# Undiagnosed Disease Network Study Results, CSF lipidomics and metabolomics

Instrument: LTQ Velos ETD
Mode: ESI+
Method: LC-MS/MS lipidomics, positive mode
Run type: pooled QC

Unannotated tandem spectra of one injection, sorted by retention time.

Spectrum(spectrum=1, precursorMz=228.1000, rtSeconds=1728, masses=[210.093,211.059,170.023,192.080,193.101,169.104,186.112,188.012,181.969,186.972,125.112,126.957,158.055,172.038,100.124,184.010,124.095,128.116,175.184,114.944,152.086,182.834,126.063,138.013,156.087,198.113,154.158,109.057,95.028,153.075,196.200,116.148,205.024,165.132,200.144,155.140], heights=[100,99,54,47,45,39,30,15,14,12,11,10,10,10,9,9,9,8,8,7,6,6,6,5,5,4,4,4,4,4,4,4,4,4,4,3])

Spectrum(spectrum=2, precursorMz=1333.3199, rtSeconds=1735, masses=[1315.002,1032.313,1296.365,1276.189,1315.882,1302.623,440.265,1217.209,959.681,1189.068,1055.116,1062.049,1242.873,678.346,1279.809,1291.163,1190.175,1243.705,912.851,1280.920,1248.800,399.409,1273.112,981.408,1022.856,1077.046,1273.964,1228.404,1048.984,1316.967], heights=[100,58,50,41,41,38,35,34,31,28,25,24,23,22,21,20,18,16,16,15,13,12,12,11,11,11,10,10,10,6])

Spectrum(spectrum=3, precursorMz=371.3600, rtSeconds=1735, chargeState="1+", masses=[244.173,288.225,260.211,258.184,245.157,259.203,216.150,274.208,234.157,243.173,204.160,261.279,289.211,162.076,190.094,135.032,148.060,230.157,161.069,147.025,136.037,176.067,163.063,149.068,275.270,189.127,203.137,175.087,205.138,217.166,314.367,218.168,248.200,150.096,206.216,215.108], heights=[100,68,63,59,57,53,51,49,42,41,41,40,40,39,38,37,35,35,34,33,32,30,28,28,27,27,26,26,26,25,25,22,22,22,22,22])

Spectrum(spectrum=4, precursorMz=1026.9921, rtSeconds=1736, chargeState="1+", masses=[369.297,658.630,737.655,738.647,656.614,696.692,710.619,697.652,750.775,670.618,723.621,818.812,764.727,724.637,370.326,367.366,1009.130,698.689,806.786,914.928,655.727,657.704,684.720,642.688,355.390,287.168,695.879,752.741,243.149,644.619,712.657,602.684,832.707,546.526,313.308,449.458], heights=[100,44,43,22,18,17,13,12,11,9,9,7,7,7,6,5,5,5,4,4,4,4,4,4,3,3,3,3,3,3,3,2,2,2,2,2])

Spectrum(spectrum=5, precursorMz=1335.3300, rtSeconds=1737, masses=[1317.297,1263.246,1275.348,1303.305,902.909,1289.888,1289.089,535.343,1282.101,1115.645,1205.551,1277.390,1162.263,967.816,896.701,1284.066,1195.058,1075.554,1300.150,1279.016,1292.548,1245.463,1142.888,1259.615,752.027,1319.308,706.681,1318.070,1234.954,497.270,1220.216,1081.075,814.734,1287.791,1024.934,1291.257], heights=[100,99,60,47,43,42,36,35,34,30,29,27,25,24,23,23,21,21,20,19,19,18,18,17,17,15,14,14,13,13,11,11,10,8,7,7])

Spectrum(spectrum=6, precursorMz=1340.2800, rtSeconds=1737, masses=[1321.729,1308.528,1322.649,1331.609,1278.984,1310.074,1251.139,1262.386,795.597,1035.990,682.685,1024.007,1012.671,956.532,1088.782,1210.096,898.680,1280.418,945.635,1311.091,524.450,1290.916,1207.876,1005.649,1028.102,349.271,1106.687,1227.808], heights=[100,67,67,29,24,20,18,18,16,13,13,12,12,11,11,10,10,9,9,8,8,8,8,7,7,7,6,6])

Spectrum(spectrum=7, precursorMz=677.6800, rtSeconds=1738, masses=[661.370,370.353,659.455,371.327,660.305,310.264,369.292,619.547,617.581,489.119,545.334,620.912,525.212,563.387,589.392,491.364,445.275,559.442,416.236,477.324,396.093,397.161,431.305,643.000,185.145,641.294,383.148,283.289,590.441,481.300,385.373,223.120,290.228,152.040,535.193,309.010], heights=[100,83,81,59,42,37,33,22,22,19,17,17,16,15,15,15,13,13,12,12,12,11,11,10,10,10,10,9,9,9,8,8,8,8,8,8])

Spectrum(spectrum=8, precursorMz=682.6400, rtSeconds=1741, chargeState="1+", masses=[312.259,313.254,314.264,370.340,369.297], heights=[100,93,20,4,3])

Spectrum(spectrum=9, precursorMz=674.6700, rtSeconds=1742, masses=[305.218,306.218,369.454,370.344,656.557,657.508,307.234,616.526], heights=[100,80,7,7,4,4,3,3])

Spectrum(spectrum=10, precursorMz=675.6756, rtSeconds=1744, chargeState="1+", masses=[370.412,658.589,369.365,659.566,640.554,306.281,617.461,540.143,668.932,431.172,647.044,517.426,630.531,175.160,589.197,455.061,643.298,307.090,310.164,281.034,594.453,547.394,417.131,368.197,531.171,616.708,419.275,418.341,618.767,619.677,211.161,560.344,505.251,241.197,403.300,592.099], heights=[100,91,56,26,24,18,16,16,14,14,13,13,12,11,10,10,10,10,10,10,9,9,8,8,8,8,8,8,7,6,6,6,6,6,6,6])

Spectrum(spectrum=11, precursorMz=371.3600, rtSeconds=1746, masses=[371.358,244.214,260.244,148.120,147.117,136.120,161.132,245.216,216.184,162.136,135.116,261.250,176.151,258.230,150.135,289.282,275.266,95.085,204.183,175.148,259.229,149.132,164.151,109.101,163.141,190.169,122.104], heights=[100,1,1,1,1,1,1,1,1,1,1,1,1,1,1,1,1,1,1,1,1,1,1,1,1,1,1])

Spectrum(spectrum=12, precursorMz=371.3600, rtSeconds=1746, masses=[244.185,289.268,259.219,162.098,234.233,260.203,245.246,235.177,136.045,190.114,161.065,288.287,258.253,275.305,261.228,216.149,135.011,204.189,163.090,147.052,148.030,205.131,150.031,149.059,230.168,287.242,176.110,220.223,315.325,191.180,217.153,218.234,247.256,189.170,248.233,203.105], heights=[100,94,84,83,82,81,71,70,69,62,59,59,58,58,57,57,56,47,46,45,43,43,42,42,42,40,38,36,35,34,34,32,32,31,31,29])
